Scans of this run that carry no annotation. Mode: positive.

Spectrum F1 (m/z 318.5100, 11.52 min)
95.116 ... 100
143.180 ... 39
112.153 ... 11
198.101 ... 9
220.255 ... 8
208.039 ... 6

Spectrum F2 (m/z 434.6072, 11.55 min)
134.134 ... 100
133.128 ... 2
116.101 ... 2
135.137 ... 1

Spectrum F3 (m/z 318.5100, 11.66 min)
143.157 ... 100
175.224 ... 55
299.981 ... 46
190.245 ... 43
301.053 ... 25
261.192 ... 22
77.041 ... 17
185.224 ... 16
164.044 ... 14
166.011 ... 14

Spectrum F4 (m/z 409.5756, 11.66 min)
109.102 ... 100
354.220 ... 18
108.096 ... 6
114.091 ... 2
142.087 ... 2
369.140 ... 1

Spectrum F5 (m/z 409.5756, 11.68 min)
354.216 ... 100
109.095 ... 59
349.433 ... 25
391.310 ... 23
376.845 ... 7
392.270 ... 6
297.132 ... 5
323.979 ... 5
351.238 ... 4
353.173 ... 4

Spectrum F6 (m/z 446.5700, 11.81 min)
147.104 ... 100
128.087 ... 10
104.077 ... 7
105.141 ... 4
146.111 ... 3

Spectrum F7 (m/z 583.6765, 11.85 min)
525.518 ... 100
219.223 ... 47
565.401 ... 32
523.166 ... 31
566.481 ... 24
499.156 ... 22
527.122 ... 20
553.267 ... 17
497.860 ... 17
524.436 ... 16

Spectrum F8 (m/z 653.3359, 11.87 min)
447.137 ... 100
597.261 ... 25
391.062 ... 21
353.143 ... 7
401.255 ... 3
369.128 ... 3
383.133 ... 3
417.172 ... 3
323.149 ... 3
623.207 ... 2

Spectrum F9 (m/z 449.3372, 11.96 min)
431.288 ... 100
147.106 ... 63
393.233 ... 40
389.183 ... 33
128.123 ... 31
291.147 ... 26
389.888 ... 23
142.156 ... 18
432.323 ... 17
413.402 ... 16

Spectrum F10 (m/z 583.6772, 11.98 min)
525.650 ... 100
524.925 ... 66
219.233 ... 62
565.493 ... 55
523.399 ... 27
498.923 ... 23
537.730 ... 23
566.484 ... 22
527.348 ... 21
498.136 ... 18

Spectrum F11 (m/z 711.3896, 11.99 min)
653.326 ... 100
626.477 ... 4
693.456 ... 3
651.292 ... 3
667.550 ... 2
505.286 ... 2
341.368 ... 2
459.396 ... 2
692.758 ... 1
629.317 ... 1

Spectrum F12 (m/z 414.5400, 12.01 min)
115.023 ... 100
114.081 ... 4
301.170 ... 4
302.094 ... 3

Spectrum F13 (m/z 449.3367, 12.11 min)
431.282 ... 100
393.091 ... 41
421.653 ... 36
389.244 ... 35
390.994 ... 28
141.106 ... 27
363.788 ... 23
291.155 ... 18
364.896 ... 18
417.806 ... 17

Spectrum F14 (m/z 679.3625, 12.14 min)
662.458 ... 100
621.514 ... 49
536.014 ... 36
493.307 ... 25
529.527 ... 22
596.433 ... 20
597.245 ... 20
565.061 ... 16
353.275 ... 15
505.494 ... 12

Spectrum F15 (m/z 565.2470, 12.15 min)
509.145 ... 100
335.139 ... 17
271.173 ... 10
453.121 ... 7
279.085 ... 5
215.137 ... 4
241.188 ... 4
509.795 ... 3
243.162 ... 1
159.081 ... 1

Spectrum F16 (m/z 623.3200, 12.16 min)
623.317 ... 100
434.158 ... 15
435.160 ... 12
433.154 ... 6
147.117 ... 2
378.095 ... 2
244.998 ... 2
377.092 ... 1
296.114 ... 1
148.120 ... 1

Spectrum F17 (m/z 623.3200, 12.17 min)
567.214 ... 100
434.127 ... 50
435.113 ... 35
566.227 ... 30
511.162 ... 30
433.151 ... 23
510.173 ... 21
336.141 ... 10
337.174 ... 8
272.188 ... 8

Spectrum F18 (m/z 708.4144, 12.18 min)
621.230 ... 100
622.324 ... 65
673.594 ... 22
691.450 ... 11
186.029 ... 11
519.567 ... 10
626.330 ... 10
668.840 ... 9
690.342 ... 8
507.265 ... 8

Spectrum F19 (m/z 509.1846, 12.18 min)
453.074 ... 100
223.060 ... 13
509.186 ... 13
279.121 ... 8
397.034 ... 5
297.121 ... 2
241.057 ... 1

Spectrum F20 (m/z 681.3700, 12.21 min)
622.379 ... 100
621.443 ... 23
663.774 ... 4
625.318 ... 4
491.232 ... 3
639.533 ... 3
617.541 ... 2
623.985 ... 2
626.616 ... 2
373.304 ... 1

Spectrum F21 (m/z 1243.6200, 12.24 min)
622.351 ... 100
621.356 ... 60
623.356 ... 56
566.345 ... 2
565.381 ... 2
453.194 ... 1
509.222 ... 1
567.354 ... 1
1037.638 ... 1

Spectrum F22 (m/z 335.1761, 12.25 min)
279.130 ... 100
271.211 ... 43
243.170 ... 42
223.020 ... 25
335.172 ... 20
281.141 ... 8
213.248 ... 7
215.166 ... 7
277.202 ... 7
205.071 ... 6

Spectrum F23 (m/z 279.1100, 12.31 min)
205.027 ... 100
223.030 ... 79
215.069 ... 28
149.112 ... 20
187.188 ... 8
193.051 ... 6
167.062 ... 5
159.133 ... 3
225.083 ... 3
221.055 ... 2

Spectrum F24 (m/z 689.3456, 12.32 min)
621.344 ... 100
633.264 ... 28
672.585 ... 21
671.441 ... 21
629.431 ... 10
631.194 ... 4
612.187 ... 4
503.273 ... 4
604.431 ... 4
645.436 ... 4

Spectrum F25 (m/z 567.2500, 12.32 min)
567.255 ... 100
511.192 ... 65
455.129 ... 35
378.095 ... 29
223.052 ... 25
510.187 ... 20
224.055 ... 20
377.091 ... 20
280.118 ... 20
273.212 ... 17

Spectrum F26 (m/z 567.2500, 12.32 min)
511.172 ... 100
510.224 ... 34
337.236 ... 9
336.184 ... 7
272.207 ... 5
335.232 ... 4
455.104 ... 4
273.187 ... 4
271.169 ... 4
454.071 ... 3

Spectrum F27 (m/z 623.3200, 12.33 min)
623.318 ... 100
435.160 ... 12
434.158 ... 12
433.154 ... 4
511.191 ... 3
147.117 ... 2
510.185 ... 2
272.210 ... 2
280.119 ... 1
378.097 ... 1

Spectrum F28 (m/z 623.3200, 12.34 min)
567.201 ... 100
511.144 ... 28
566.257 ... 24
510.171 ... 12
272.199 ... 8
336.131 ... 7
337.137 ... 7
335.155 ... 6
271.170 ... 5
435.135 ... 5

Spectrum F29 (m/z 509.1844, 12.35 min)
453.122 ... 100
223.052 ... 12
279.120 ... 8
397.063 ... 5
453.895 ... 2
297.114 ... 2
241.174 ... 1

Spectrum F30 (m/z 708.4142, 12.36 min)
673.919 ... 100
621.468 ... 59
622.560 ... 52
691.759 ... 44
623.671 ... 31
584.382 ... 26
634.801 ... 21
619.377 ... 21
547.317 ... 18
515.323 ... 16

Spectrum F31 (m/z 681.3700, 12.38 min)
622.266 ... 100
621.313 ... 23
663.567 ... 13
623.096 ... 8
672.975 ... 8
596.276 ... 7
639.450 ... 6
251.798 ... 4
655.173 ... 4
475.235 ... 4

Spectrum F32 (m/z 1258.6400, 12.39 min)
1173.474 ... 100
1174.310 ... 50
1240.542 ... 32
1116.703 ... 26
638.193 ... 22
1100.367 ... 22
637.168 ... 21
828.184 ... 20
1157.677 ... 18
1061.890 ... 18

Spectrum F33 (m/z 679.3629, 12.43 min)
662.505 ... 100
661.348 ... 69
618.842 ... 29
621.036 ... 22
376.439 ... 18
561.201 ... 16
594.166 ... 15
619.504 ... 13
611.600 ... 11
426.384 ... 10

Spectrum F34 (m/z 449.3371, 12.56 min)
431.322 ... 100
393.170 ... 30
389.135 ... 26
290.238 ... 24
291.222 ... 23
391.036 ... 19
308.209 ... 18
141.058 ... 17
413.351 ... 16
142.126 ... 15

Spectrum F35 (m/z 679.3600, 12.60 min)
662.478 ... 100
661.540 ... 35
619.281 ... 26
621.321 ... 24
594.286 ... 21
616.724 ... 8
622.096 ... 7
593.257 ... 6
335.273 ... 6
635.442 ... 6

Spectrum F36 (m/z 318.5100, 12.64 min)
111.142 ... 100
300.085 ... 38
259.104 ... 28
301.069 ... 25
260.092 ... 23
262.055 ... 22
262.972 ... 20
256.100 ... 18
254.936 ... 18
260.907 ... 16

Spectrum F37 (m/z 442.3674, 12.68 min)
424.334 ... 100
369.274 ... 98
313.060 ... 81
425.333 ... 74
357.257 ... 69
382.279 ... 43
368.249 ... 29
383.362 ... 26
385.249 ... 23
358.170 ... 16

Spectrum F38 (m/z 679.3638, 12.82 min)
662.454 ... 100
661.501 ... 52
621.372 ... 34
619.206 ... 23
594.273 ... 14
536.529 ... 7
595.241 ... 7
623.305 ... 6
597.174 ... 6
561.016 ... 6

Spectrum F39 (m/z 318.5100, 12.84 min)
95.124 ... 100
111.101 ... 85
301.211 ... 50
300.202 ... 49
263.162 ... 36
260.069 ... 33
258.996 ... 26
232.927 ... 22
258.129 ... 18
157.123 ... 16

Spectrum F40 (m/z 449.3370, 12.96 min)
431.404 ... 100
291.155 ... 30
289.057 ... 28
389.081 ... 27
290.226 ... 24
391.057 ... 23
363.962 ... 23
432.380 ... 20
390.206 ... 19
413.299 ... 17

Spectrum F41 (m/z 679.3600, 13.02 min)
662.482 ... 100
661.475 ... 45
621.363 ... 26
594.068 ... 16
619.355 ... 16
594.801 ... 15
597.303 ... 7
618.547 ... 6
635.046 ... 6
642.993 ... 5

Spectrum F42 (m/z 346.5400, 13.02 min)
343.746 ... 100
268.300 ... 38
132.006 ... 36
117.058 ... 34
234.761 ... 33

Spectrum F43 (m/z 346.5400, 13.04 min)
291.080 ... 100
329.223 ... 91
328.198 ... 70
287.141 ... 43
304.949 ... 22
262.205 ... 18
310.970 ... 17
286.153 ... 17
217.049 ... 16
314.225 ... 16

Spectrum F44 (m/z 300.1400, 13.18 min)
283.281 ... 100
282.129 ... 31
240.196 ... 19
245.193 ... 18
214.938 ... 13
264.170 ... 8
241.071 ... 8
271.250 ... 8
242.093 ... 7
108.110 ... 6

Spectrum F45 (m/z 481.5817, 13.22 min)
181.108 ... 100
121.087 ... 79
120.081 ... 10
163.076 ... 3
182.112 ... 3
122.090 ... 2
121.063 ... 1
131.049 ... 1

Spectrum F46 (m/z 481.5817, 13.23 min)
181.092 ... 100
449.546 ... 94
121.076 ... 27
120.100 ... 5
463.337 ... 4
182.082 ... 3
163.146 ... 2

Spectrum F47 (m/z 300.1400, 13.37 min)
283.304 ... 100
242.050 ... 67
282.208 ... 58
240.979 ... 28
243.203 ... 19
244.987 ... 18
257.194 ... 17
265.169 ... 14
243.961 ... 13
215.037 ... 12

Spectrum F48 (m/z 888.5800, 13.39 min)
803.350 ... 100
870.774 ... 74
852.419 ... 58
828.450 ... 53
800.596 ... 49
842.721 ... 48
857.540 ... 42
804.207 ... 38
830.781 ... 38
832.468 ... 34

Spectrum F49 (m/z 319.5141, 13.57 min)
263.058 ... 100
301.267 ... 15
264.270 ... 9
151.130 ... 8
259.207 ... 8
283.042 ... 5
302.089 ... 5
287.240 ... 5
259.947 ... 5
277.042 ... 5

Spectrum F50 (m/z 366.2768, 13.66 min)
121.018 ... 100
211.200 ... 30
229.202 ... 17
89.042 ... 5
137.041 ... 1

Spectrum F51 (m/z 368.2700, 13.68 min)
123.039 ... 100
91.012 ... 21
322.311 ... 10
229.217 ... 10
106.086 ... 7
325.151 ... 4
108.939 ... 3
139.897 ... 3
312.205 ... 3
341.661 ... 3

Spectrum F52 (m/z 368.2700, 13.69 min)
123.014 ... 100
211.160 ... 31
229.184 ... 18
91.023 ... 5
350.346 ... 4
121.038 ... 4
122.104 ... 4
325.117 ... 3
212.162 ... 2
322.145 ... 2

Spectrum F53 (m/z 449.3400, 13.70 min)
147.124 ... 100
148.127 ... 51
149.129 ... 6
107.981 ... 4
163.843 ... 4
309.048 ... 3
194.997 ... 3
160.044 ... 3
390.906 ... 3

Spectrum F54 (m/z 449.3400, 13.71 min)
417.484 ... 100
449.343 ... 61
431.213 ... 52
147.120 ... 45
148.112 ... 41
387.663 ... 21
290.207 ... 18
291.223 ... 16
390.435 ... 14
142.168 ... 12

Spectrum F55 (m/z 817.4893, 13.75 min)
282.943 ... 100
535.544 ... 30
557.468 ... 29
575.492 ... 5
547.313 ... 3
265.021 ... 3
799.453 ... 3
609.318 ... 1
203.122 ... 1
655.488 ... 1

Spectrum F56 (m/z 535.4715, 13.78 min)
209.166 ... 100
253.245 ... 72
191.149 ... 24
135.090 ... 19
121.104 ... 16
461.419 ... 13
265.188 ... 12
123.080 ... 12
149.157 ... 10
235.184 ... 9

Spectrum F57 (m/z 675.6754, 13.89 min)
184.073 ... 100
185.077 ... 28
338.342 ... 23
186.078 ... 12
321.314 ... 10
303.304 ... 7
647.326 ... 2
212.202 ... 2
351.921 ... 2
176.050 ... 2

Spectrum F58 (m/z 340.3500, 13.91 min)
322.320 ... 100
323.306 ... 96
304.314 ... 55
305.284 ... 49
255.312 ... 7
284.261 ... 5
269.253 ... 5
303.368 ... 5
227.245 ... 5
213.239 ... 4

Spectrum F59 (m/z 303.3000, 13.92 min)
135.094 ... 100
149.127 ... 93
163.137 ... 67
177.154 ... 51
121.115 ... 47
191.202 ... 46
247.235 ... 42
219.221 ... 39
205.183 ... 37
233.184 ... 35

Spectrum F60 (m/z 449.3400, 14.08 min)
150.027 ... 100
109.101 ... 99
128.954 ... 91
94.879 ... 70
283.299 ... 67
156.180 ... 62
152.170 ... 62
412.243 ... 58
195.077 ... 52
95.059 ... 52

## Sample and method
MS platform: LTQ Velos ETD
Run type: pooled QC
Method: lipidomics LC-MS/MS positive mode
Title: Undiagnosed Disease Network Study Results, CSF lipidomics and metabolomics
